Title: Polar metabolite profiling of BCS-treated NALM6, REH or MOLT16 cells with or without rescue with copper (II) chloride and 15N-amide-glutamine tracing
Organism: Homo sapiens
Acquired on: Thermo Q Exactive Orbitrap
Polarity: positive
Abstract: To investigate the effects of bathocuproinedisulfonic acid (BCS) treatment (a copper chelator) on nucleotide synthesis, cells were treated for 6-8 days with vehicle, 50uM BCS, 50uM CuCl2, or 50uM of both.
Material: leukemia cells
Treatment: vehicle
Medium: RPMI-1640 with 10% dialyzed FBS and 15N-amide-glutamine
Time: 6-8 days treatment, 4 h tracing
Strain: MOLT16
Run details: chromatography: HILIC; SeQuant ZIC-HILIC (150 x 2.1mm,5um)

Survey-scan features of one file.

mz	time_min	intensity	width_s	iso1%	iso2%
246.098	4.73	1.5e5	16	-	-
178.098	4.73	1.4e5	13	-	-
234.134	4.73	1.1e5	30	-	-
430.000	4.73	1.1e5	23	-	-
150.065	4.73	9.8e4	26	-	-
90.547	4.75	2.3e5	48	-	-
172.141	4.75	1.2e5	74	-	-
281.139	4.75	1.2e5	43	-	-
271.092	4.75	9.9e4	7	-	-
502.244	4.75	9.9e4	33	-	-
283.077	4.75	9.6e4	39	-	-
812.609	4.75	9.4e4	16	-	-
287.086	4.78	4.9e5	64	-	-
83.060	4.78	4.9e5	6	-	-
869.938	4.78	2.4e5	57	-	-
445.951	4.78	1.9e5	14	-	-
329.004	4.78	1.8e5	70	-	-
245.113	4.78	1.7e5	51	-	-
165.066	4.78	1.7e5	36	-	-
403.004	4.78	1.2e5	7	-	-
184.097	4.78	9.7e4	19	-	-
396.960	4.78	9.6e4	19	-	-
784.577	4.78	9.4e4	13	-	-
774.595	4.78	8.4e4	9	-	-
91.054	4.78	7.9e4	7	-	-
604.057	4.80	1.8e5	20	-	-
103.054	4.80	1.5e5	22	-	-
273.107	4.80	9.6e4	20	-	-
403.118	4.80	8.7e4	20	-	-
163.076	4.80	8.2e4	12	-	-
199.117	4.82	1.3e5	19	-	-
129.110	4.82	1.3e5	14	-	-
227.085	4.82	1.1e5	16	-	-
274.091	4.82	9.0e4	16	-	-
337.102	4.82	8.7e4	14	-	-
748.612	4.82	8.6e4	16	-	-
196.080	4.82	8.2e4	13	-	-
118.065	4.85	2.8e5	19	-	-
219.057	4.85	1.6e5	17	-	-
353.116	4.85	1.3e5	67	-	-
594.030	4.85	1.1e5	10	-	-
152.108	4.85	1.1e5	20	-	-
245.193	4.85	1.1e5	33	-	-
359.108	4.85	1.1e5	28	-	-
202.091	4.85	1.1e5	33	-	-
89.995	4.87	5.5e5	20	-	-
187.181	4.87	1.8e5	16	-	-
562.056	4.87	1.8e5	19	-	-
233.113	4.87	1.7e5	48	-	-
131.049	4.87	1.6e5	19	-	-
315.118	4.87	1.3e5	39	-	-
178.159	4.87	1.3e5	77	-	-
174.107	4.87	1.0e5	10	-	-
940.003	4.87	1.0e5	30	-	-
811.599	4.87	1.0e5	28	-	-
111.081	4.90	4.8e5	16	-	-
190.086	4.90	1.3e5	13	-	-
217.140	4.90	1.1e5	15	-	-
173.201	4.90	9.7e4	9	-	-
114.073	4.90	9.2e4	17	-	-
269.076	4.90	9.0e4	17	-	-
124.063	4.90	8.5e4	26	-	-
413.781	4.90	8.4e4	16	-	-
145.097	4.90	8.3e4	17	-	-
231.097	4.92	7.0e5	28	-	-
810.005	4.92	4.2e5	16	-	-
572.083	4.92	2.8e5	25	-	-
244.081	4.92	1.7e5	25	-	-
176.121	4.92	1.6e5	15	-	-
438.060	4.92	1.4e5	35	-	-
362.155	4.92	8.1e4	9	-	-
103.955	4.92	7.9e4	30	-	-
221.121	4.94	3.4e5	52	-	-
158.090	4.94	2.0e5	20	-	-
302.988	4.94	1.1e5	30	-	-
103.039	4.94	1.1e5	33	-	-
193.159	4.94	9.1e4	19	-	-
284.069	4.99	9.8e5	6	-	-
125.082	4.99	6.2e5	6	-	-
122.072	4.99	5.5e5	15	-	-
112.087	4.99	5.0e5	6	-	-
95.060	4.99	4.6e5	6	-	-
166.098	4.99	4.6e5	6	-	-
136.087	4.99	4.5e5	16	-	-
135.080	4.99	4.5e5	19	-	-
241.027	4.99	3.6e5	6	-	-
126.066	4.99	3.2e5	7	-	-
176.106	4.99	2.8e5	22	-	-
216.086	5.02	2.6e5	15	-	-
187.072	5.02	2.1e5	25	-	-
174.040	5.02	9.0e4	33	-	-
760.956	5.02	7.9e4	9	-	-
173.038	5.04	2.1e5	16	-	-
203.075	5.04	1.6e5	35	-	-
358.367	5.04	1.1e5	25	-	-
205.071	5.04	9.9e4	15	-	-
382.015	5.04	8.6e4	23	-	-
544.034	5.07	9.9e5	39	27	-
186.076	5.07	9.0e5	23	-	-
182.045	5.07	2.7e5	30	-	-
